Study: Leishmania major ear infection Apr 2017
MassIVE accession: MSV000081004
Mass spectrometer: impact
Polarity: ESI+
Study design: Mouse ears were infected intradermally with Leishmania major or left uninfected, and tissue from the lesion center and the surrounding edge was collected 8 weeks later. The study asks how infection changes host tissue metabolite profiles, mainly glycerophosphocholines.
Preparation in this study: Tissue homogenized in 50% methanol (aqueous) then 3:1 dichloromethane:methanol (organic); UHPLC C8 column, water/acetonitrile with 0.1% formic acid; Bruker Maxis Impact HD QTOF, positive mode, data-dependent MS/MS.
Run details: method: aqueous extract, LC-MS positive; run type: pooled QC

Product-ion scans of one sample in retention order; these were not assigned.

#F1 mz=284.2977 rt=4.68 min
79.0579 : 6
81.0771 : 15
84.0880 : 7
93.0795 : 11
95.0948 : 5
97.0830 : 4
97.1060 : 11
107.0762 : 5
110.9639 : 4
115.9722 : 7
123.0987 : 6
128.0879 : 5
173.1142 : 5
177.1613 : 4
196.9782 : 7
202.0725 : 6
202.1243 : 5
226.2175 : 4
230.9073 : 5
236.9719 : 8
282.2852 : 8
284.3002 : 100

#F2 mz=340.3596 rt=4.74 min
83.0913 : 19
84.0942 : 11
85.0968 : 8
86.1010 : 8
88.0836 : 36
91.0588 : 11
95.0960 : 11
98.1118 : 10
107.0957 : 12
125.1030 : 9
136.1080 : 10
150.1470 : 9
173.0690 : 15
173.1130 : 8
179.0033 : 10
206.2030 : 10
245.0689 : 8
296.1579 : 10
303.3147 : 10
324.3096 : 9
338.3507 : 9
340.3592 : 100

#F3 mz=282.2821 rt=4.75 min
81.0778 : 85
82.0778 : 50
83.0939 : 85
84.0843 : 68
86.0681 : 68
95.0909 : 88
104.9858 : 100
110.9635 : 45
112.9975 : 43
114.0972 : 55
118.9270 : 42
121.1083 : 55
125.0998 : 57
137.1312 : 38
140.1186 : 42
143.1478 : 42
186.9997 : 58
210.8846 : 52
226.0840 : 52
235.0345 : 43
242.2880 : 40
265.2578 : 93

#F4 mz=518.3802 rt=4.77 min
88.0469 : 19
98.9916 : 29
173.0414 : 24
180.9857 : 13
184.0787 : 12
195.0012 : 15
197.0162 : 49
198.9959 : 34
210.9931 : 15
213.0077 : 43
214.9911 : 26
229.0078 : 39
247.0165 : 15
249.0704 : 90
295.1188 : 12
305.1355 : 37
306.1405 : 17
337.2746 : 15
361.1970 : 100
362.1991 : 15
417.2547 : 55
473.3193 : 29

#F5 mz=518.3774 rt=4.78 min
88.0459 : 17
91.0624 : 17
95.0909 : 11
179.0060 : 17
184.0804 : 14
194.9988 : 33
197.0170 : 29
198.9946 : 33
213.0067 : 30
214.0107 : 20
214.9911 : 16
229.0038 : 39
232.9987 : 15
247.0169 : 17
249.0722 : 100
250.0715 : 13
305.1310 : 50
337.2763 : 26
361.1944 : 87
362.1983 : 28
417.2576 : 48
473.3179 : 28

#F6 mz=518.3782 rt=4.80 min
86.1039 : 19
88.0446 : 46
91.0596 : 20
98.9900 : 25
173.0290 : 20
194.9992 : 26
197.0163 : 100
198.9996 : 24
213.0083 : 83
214.0112 : 23
214.9915 : 25
217.0023 : 25
229.0039 : 76
233.0027 : 46
247.0149 : 73
249.0724 : 78
305.1308 : 69
337.2754 : 32
361.1982 : 94
362.1974 : 53
417.2560 : 48
473.3183 : 40

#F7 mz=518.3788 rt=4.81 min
81.0768 : 35
86.1028 : 44
180.9877 : 35
184.0792 : 37
194.9999 : 53
196.0003 : 36
197.0152 : 100
198.9998 : 42
213.0098 : 90
214.9866 : 46
216.9991 : 33
229.0037 : 80
230.0056 : 34
232.9990 : 59
247.0153 : 77
249.0702 : 58
250.0706 : 32
305.1313 : 47
337.2740 : 31
361.1938 : 83
417.2574 : 53
473.3154 : 40

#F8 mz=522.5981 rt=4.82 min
75.0531 : 2
81.0779 : 7
85.1095 : 6
86.1038 : 2
88.0467 : 18
93.0758 : 3
95.0909 : 5
98.9909 : 19
106.0551 : 2
107.0915 : 3
117.0026 : 2
125.0023 : 3
184.0768 : 4
219.0030 : 2
250.0801 : 3
265.2699 : 2
266.2603 : 2
270.3193 : 3
337.2777 : 7
339.2917 : 7
350.2703 : 2
522.5992 : 100

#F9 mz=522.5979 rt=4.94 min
79.0615 : 1
81.0796 : 2
83.0923 : 3
85.1083 : 9
86.1038 : 2
88.0481 : 9
95.0931 : 5
97.0705 : 2
98.9913 : 11
104.1127 : 5
125.0092 : 2
184.0769 : 6
196.9936 : 2
214.0067 : 2
216.9855 : 2
230.0063 : 1
250.2590 : 3
270.3199 : 3
337.2723 : 2
339.2888 : 2
520.5820 : 1
522.5969 : 100

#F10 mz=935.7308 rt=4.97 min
79.0608 : 19
81.0777 : 76
83.0938 : 48
91.0638 : 12
93.0751 : 23
95.0932 : 53
97.1079 : 26
109.1084 : 13
119.0888 : 12
121.1071 : 23
135.1221 : 18
147.0901 : 10
151.1166 : 14
293.2104 : 13
333.2019 : 26
334.2101 : 10
603.5330 : 10
653.4780 : 12
655.4912 : 11
847.6429 : 30
933.7090 : 51
935.7321 : 100

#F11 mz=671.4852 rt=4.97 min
81.0407 : 9
81.0819 : 11
83.0945 : 13
91.0638 : 10
93.0749 : 9
107.0924 : 11
119.0903 : 10
125.0021 : 9
155.0748 : 9
174.1259 : 8
218.1538 : 9
233.0036 : 9
264.2717 : 18
282.2716 : 11
284.2393 : 11
329.1997 : 9
333.2077 : 53
371.2621 : 10
419.2420 : 12
513.2194 : 9
562.3724 : 9
671.4816 : 100

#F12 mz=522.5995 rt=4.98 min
81.0783 : 4
82.0724 : 3
85.1093 : 9
86.1062 : 4
88.0459 : 11
93.0780 : 7
95.0917 : 9
98.9906 : 17
109.1067 : 4
125.0048 : 5
173.0299 : 3
184.0772 : 5
199.0115 : 4
216.9869 : 3
219.0068 : 3
231.0031 : 6
249.0139 : 3
270.3156 : 5
337.2735 : 4
350.2722 : 3
519.3975 : 3
522.5984 : 100
